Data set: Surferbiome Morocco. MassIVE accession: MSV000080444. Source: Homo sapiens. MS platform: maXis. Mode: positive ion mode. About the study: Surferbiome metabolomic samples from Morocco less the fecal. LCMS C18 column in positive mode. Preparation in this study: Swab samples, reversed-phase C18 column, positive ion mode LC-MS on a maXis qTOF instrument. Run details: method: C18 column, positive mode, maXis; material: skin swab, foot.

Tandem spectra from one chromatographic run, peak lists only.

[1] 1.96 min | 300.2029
89.038	388
105.032	384
107.118	273
121.127	254
123.080	215
133.086	530
137.063	304
157.086	277
159.121	469
165.094	230
167.099	280
171.003	269
176.050	261
177.111	423
181.065	334
181.127	238
183.104	246
191.144	215
195.130	230
199.116	250
211.131	250
212.086	242
238.059	261
245.237	242
259.054	227
267.160	250
268.075	258
269.094	265
281.139	227
282.131	219
282.155	234
283.070	223
283.176	999
284.184	280
284.208	246
285.178	503

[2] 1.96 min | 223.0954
84.044	183
99.049	210
100.947	258
103.087	225
105.075	187
108.922	109
109.067	183
112.083	120
125.057	206
129.149	176
141.090	217
145.015	138
153.064	195
160.969	142
165.055	138
165.124	217
177.091	195
181.995	262
182.980	240
183.085	150
184.138	153
187.082	240
187.134	135
188.070	210
189.091	131
189.124	243
195.125	183
199.031	213
201.871	221
205.087	228
207.078	213
215.162	236
217.039	195
223.094	999

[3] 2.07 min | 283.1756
89.061	515
95.052	524
98.977	340
105.034	218
105.073	257
110.981	218
126.090	270
131.074	292
132.102	249
133.066	297
133.088	999
134.086	240
150.995	257
151.149	292
160.989	292
163.066	292
177.113	393
178.111	332
180.029	284
194.068	297
195.121	262
209.077	257
209.120	270
219.025	266
225.110	236
226.089	222
231.096	301
242.078	284
243.230	227
252.082	340
263.091	231
264.179	244
265.143	449
267.166	249
275.084	475
277.095	222

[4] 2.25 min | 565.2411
145.056	43
167.071	59
175.092	43
182.121	43
225.154	43
237.044	45
237.103	48
239.035	42
241.142	45
247.088	52
251.127	999
252.131	182
253.113	43
264.124	48
282.098	41
283.159	53
301.145	48
309.132	45
311.155	45
331.075	42
335.146	45
337.106	200
338.110	56
338.164	43
339.118	51
353.079	66
365.141	51
387.161	45
394.699	43
414.145	41
416.211	43
443.164	51
444.156	73
468.163	52
502.125	56
565.241	43

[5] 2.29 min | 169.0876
93.034	459
95.089	706
97.063	270
99.047	333
99.086	350
101.023	253
105.073	390
107.088	356
109.069	321
110.043	344
111.050	396
111.086	247
113.968	333
123.083	999
124.087	253
125.099	293
127.061	299
127.083	241
133.068	522
133.107	344
140.006	224
141.099	856
142.090	276
146.053	379
147.054	310
148.027	402
150.073	425
150.100	293
151.078	626
151.122	362
152.082	316
152.104	218
153.053	333
153.088	264
154.029	258
159.078	402

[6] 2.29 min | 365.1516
109.065	218
123.115	95
127.079	96
166.078	95
167.067	177
179.059	91
185.086	112
186.148	100
187.094	115
192.973	98
199.065	103
202.117	100
210.136	91
213.083	110
218.091	96
233.080	105
233.143	101
237.109	103
243.056	110
243.103	107
251.130	101
276.077	100
299.062	95
300.184	107
305.160	130
313.104	100
316.727	95
319.048	100
328.124	93
329.163	96
345.148	95
346.267	123
349.155	95
363.067	95
363.112	166
363.164	999

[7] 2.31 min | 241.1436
97.033	159
101.079	144
107.083	170
109.067	149
117.094	144
128.116	172
135.079	154
137.063	144
139.118	154
141.087	159
143.052	162
149.091	152
149.132	157
153.093	152
155.077	149
162.134	185
164.081	144
165.099	177
165.127	149
166.099	162
167.110	154
170.060	157
174.968	154
181.044	170
181.083	172
193.078	144
205.124	291
207.111	167
207.139	448
211.129	167
222.084	177
223.103	142
223.146	228
223.170	240
233.113	164
241.141	999

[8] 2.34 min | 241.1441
97.027	180
98.074	174
101.061	318
106.035	195
109.065	180
120.081	174
123.082	400
123.115	192
125.097	192
127.113	186
129.081	192
133.067	177
135.078	177
146.126	199
147.074	195
155.110	300
165.073	186
165.091	306
169.105	186
177.071	192
179.044	226
180.075	174
183.096	223
195.100	180
206.176	174
207.140	290
211.117	180
215.061	199
217.080	174
220.074	180
220.095	208
221.075	266
223.137	324
225.153	235
239.174	186
241.144	999

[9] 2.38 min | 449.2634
90.057	468
102.055	436
123.047	417
129.108	487
132.101	588
133.108	411
137.056	455
147.078	588
175.073	759
197.065	500
201.114	424
209.085	417
213.118	999
214.114	417
224.130	468
225.080	398
225.110	531
226.161	430
227.119	449
233.083	550
237.110	417
237.183	405
239.072	405
240.129	461
251.122	619
258.140	405
262.114	424
265.103	430
279.129	519
287.153	936
323.152	436
391.224	557
403.228	500
409.752	424
429.245	411
449.270	613

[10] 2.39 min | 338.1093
86.101	96
87.105	139
105.032	96
109.107	98
114.100	116
124.087	114
129.067	174
129.104	229
147.077	94
147.112	114
150.034	99
159.118	93
166.053	103
173.127	96
201.122	106
202.137	128
202.884	94
221.972	138
228.158	111
240.134	161
241.143	109
248.122	101
249.102	108
253.132	98
253.771	119
265.134	116
270.145	123
280.098	156
287.135	98
302.175	104
305.136	94
316.179	116
321.155	121
322.247	99
333.193	138
338.109	999

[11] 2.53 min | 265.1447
97.033	203
99.047	206
111.075	178
118.075	252
123.095	172
125.060	188
131.087	178
143.151	181
145.091	194
155.082	172
158.111	172
159.146	218
163.115	188
173.095	184
173.137	283
177.136	200
182.072	188
183.085	163
185.062	160
186.072	178
187.074	206
191.103	230
193.088	169
194.085	178
203.073	178
203.101	178
214.067	191
221.072	178
228.168	209
231.137	188
241.092	166
248.137	320
249.112	332
249.151	409
263.127	191
265.142	999

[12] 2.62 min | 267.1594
105.032	51
108.093	59
111.079	114
113.966	63
119.086	46
127.083	63
133.097	50
144.083	53
145.101	46
149.101	101
159.013	47
162.033	54
167.112	71
169.104	78
171.012	50
173.098	59
185.125	55
190.106	50
191.072	106
191.090	57
191.119	62
203.079	58
204.060	47
204.091	58
209.127	50
214.104	58
221.153	47
231.133	52
235.093	60
235.877	54
248.129	53
249.115	130
249.154	74
250.158	48
251.167	53
267.158	999

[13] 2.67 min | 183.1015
83.046	81
89.944	87
95.087	125
97.968	78
109.102	97
119.001	104
119.085	121
120.059	78
123.045	187
123.081	182
123.115	87
125.059	104
125.099	136
126.099	72
136.080	97
137.096	117
137.120	108
141.961	112
150.044	136
152.033	140
155.070	146
155.104	81
157.074	106
159.970	187
161.019	112
162.058	254
165.093	233
165.134	127
166.093	97
167.110	121
170.065	119
183.100	999

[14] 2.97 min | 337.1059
78.079	37
96.084	31
133.089	39
139.016	30
149.067	32
149.098	31
151.080	31
156.108	30
172.093	28
175.118	31
176.066	34
191.116	29
192.109	32
196.095	32
200.091	37
209.046	39
209.098	30
234.060	30
238.156	31
245.076	43
245.121	32
246.152	43
249.155	40
263.088	51
264.108	30
264.164	34
265.136	30
273.142	34
283.143	30
283.193	29
301.176	29
301.200	32
307.115	30
313.378	38
319.284	32
337.107	999

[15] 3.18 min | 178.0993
94.070	170
101.098	422
105.020	232
105.034	263
117.091	468
117.941	182
118.070	186
134.098	205
137.095	248
142.095	54
147.042	244
157.875	132
159.121	217
159.968	248
161.073	600
162.066	50
163.001	186
178.098	999

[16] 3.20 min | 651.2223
86.095	39
107.053	64
129.104	37
141.090	34
149.061	55
178.119	36
189.130	38
203.108	34
239.064	37
258.093	41
297.149	34
307.154	82
309.155	49
311.124	33
315.169	46
317.145	35
325.207	34
333.177	40
335.185	198
337.107	999
337.163	59
337.200	35
338.108	138
339.115	53
342.233	36
345.199	40
351.208	44
365.141	54
367.211	42
399.183	34
447.179	53
455.163	37
507.190	36
619.356	36
626.322	34
635.589	57

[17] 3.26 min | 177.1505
101.095	958
101.119	329
102.099	283
107.089	306
117.094	292
123.079	228
126.951	192
132.091	210
135.119	260
136.070	283
141.094	242
159.088	287
159.121	274
159.138	187
160.959	182
161.070	251
177.151	999

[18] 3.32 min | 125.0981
79.052	191
82.076	141
83.050	138
83.086	156
84.965	141
97.102	338
104.855	156
107.085	126
125.099	999

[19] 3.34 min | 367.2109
84.080	70
107.087	135
123.051	79
123.082	61
149.061	130
149.098	69
160.993	65
167.104	79
177.097	73
179.001	79
179.067	60
199.123	97
205.123	67
233.114	76
239.115	69
251.128	258
261.234	63
263.109	65
263.132	86
265.097	72
275.115	61
281.124	73
282.085	101
293.110	61
293.141	82
296.120	71
307.160	70
331.187	70
336.155	70
348.180	61
350.205	65
350.231	95
360.092	87
365.136	415
365.194	193
367.208	999

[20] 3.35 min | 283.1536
97.065	195
99.047	183
103.077	213
109.067	204
125.099	204
128.116	228
135.122	198
137.102	201
140.109	201
165.093	207
167.079	198
169.084	195
172.088	183
173.140	204
183.101	180
189.093	303
191.108	189
205.064	183
205.126	261
221.072	204
221.128	231
222.098	183
223.085	231
229.067	189
229.123	195
232.067	252
242.115	207
247.135	228
259.096	264
264.165	231
265.144	531
265.178	312
265.253	189
267.150	288
281.142	285
283.153	999

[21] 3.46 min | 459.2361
95.051	59
109.067	65
123.085	70
129.061	62
132.105	59
147.042	57
152.070	70
191.215	64
205.055	60
222.128	75
227.136	63
233.080	999
233.117	62
234.081	157
237.155	64
248.131	59
249.147	199
251.127	58
261.157	63
269.136	58
281.067	63
287.099	59
291.192	59
297.065	63
308.098	62
329.172	69
334.677	74
344.095	59
344.158	77
349.177	67
361.198	62
376.121	71
383.205	67
424.250	62
457.236	133
459.239	80

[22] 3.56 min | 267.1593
106.084	149
110.983	127
115.070	127
139.112	187
145.108	115
150.058	177
151.076	213
153.051	107
156.986	131
162.103	119
163.115	147
165.088	121
167.109	119
173.082	105
183.106	133
190.134	107
191.109	123
192.115	119
206.155	123
212.019	115
215.883	131
221.213	125
223.124	131
224.055	199
231.135	141
233.155	111
236.099	119
248.187	107
249.083	113
249.111	113
249.151	218
250.151	111
251.164	145
259.128	131
263.078	121
267.158	999

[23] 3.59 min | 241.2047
93.070	130
105.034	116
107.087	248
109.040	120
110.989	140
112.083	112
116.032	187
123.083	124
124.128	140
131.090	118
137.055	97
137.096	97
139.078	268
147.119	112
149.011	142
149.123	120
157.089	148
159.120	102
161.102	132
163.074	126
167.033	130
167.109	175
175.113	140
181.092	128
187.117	110
192.093	132
193.050	102
195.115	132
200.098	148
207.150	110
210.087	156
222.120	102
225.110	244
225.149	97
231.085	114
241.203	999

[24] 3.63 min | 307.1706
99.993	526
101.061	656
107.057	473
109.102	557
121.066	519
122.072	648
122.113	442
123.084	473
131.054	869
133.067	900
133.103	442
135.078	473
149.098	473
151.081	488
167.143	473
171.118	473
173.103	999
175.073	579
192.077	656
206.113	519
215.149	450
227.163	465
234.103	473
245.153	534
249.146	450
265.144	450
267.141	465
271.167	465
273.183	458
281.134	458
289.191	930
290.188	458
291.196	778
305.141	450
305.181	473
307.167	694

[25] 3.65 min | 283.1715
93.078	232
99.045	236
102.069	186
106.065	202
107.052	999
108.055	425
121.028	285
131.083	222
140.069	279
145.087	186
147.082	309
149.057	216
150.137	226
153.118	199
163.112	431
167.104	212
177.117	193
179.006	193
186.099	193
189.129	289
191.105	242
207.216	262
209.195	242
223.169	196
244.142	209
247.177	259
249.093	202
253.093	202
268.158	222
270.125	285
271.060	249
272.098	222
275.123	196
281.147	239
281.223	305
283.169	949

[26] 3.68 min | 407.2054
109.100	79
115.072	64
133.093	134
135.121	69
146.058	65
146.092	76
150.066	64
165.093	118
169.117	63
185.135	64
191.114	64
199.098	64
204.100	98
208.948	69
213.100	63
215.014	67
215.130	89
221.133	67
226.098	66
231.086	64
233.081	192
233.158	98
235.129	65
251.127	230
265.144	64
283.204	100
293.134	192
312.138	65
369.230	71
373.238	97
389.194	125
389.226	122
391.252	93
405.181	95
405.229	71
407.205	999

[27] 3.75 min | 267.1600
87.045	104
93.070	161
105.032	93
107.052	100
119.091	99
121.103	297
127.118	110
135.079	94
137.060	96
137.095	100
139.013	97
147.081	107
149.065	104
163.076	107
165.093	99
167.110	105
169.125	175
170.094	96
175.116	94
181.124	107
183.104	209
189.127	142
190.066	102
204.089	97
208.081	110
209.116	181
213.080	100
245.745	108
248.100	96
248.139	123
249.112	180
249.148	193
249.192	132
251.166	175
254.119	100
267.158	999

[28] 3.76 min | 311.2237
99.044	506
99.083	284
100.084	232
107.090	310
121.101	561
123.084	444
125.098	431
126.100	281
127.076	464
128.122	336
135.080	330
153.088	297
153.129	235
155.109	327
163.117	366
165.128	561
171.119	232
189.127	415
193.161	561
196.099	235
206.124	284
207.139	264
209.087	242
209.118	281
211.172	856
235.172	238
257.191	359
258.201	251
259.102	255
275.204	467
276.200	287
292.204	307
293.177	336
293.214	999
295.193	806
309.225	604

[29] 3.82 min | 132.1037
86.098	999
132.105	888

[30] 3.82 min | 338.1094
86.071	159
113.060	135
123.044	156
123.117	156
125.093	279
125.109	144
143.064	142
155.109	185
156.114	173
159.066	142
170.158	147
181.052	147
183.072	142
199.099	152
200.096	147
205.092	147
207.058	144
216.101	147
228.231	156
229.082	140
231.773	142
232.876	163
261.090	142
265.069	142
276.120	152
277.155	192
281.144	149
282.131	156
287.155	159
303.195	234
319.226	180
321.230	140
323.181	147
323.231	140
336.186	440
338.111	999
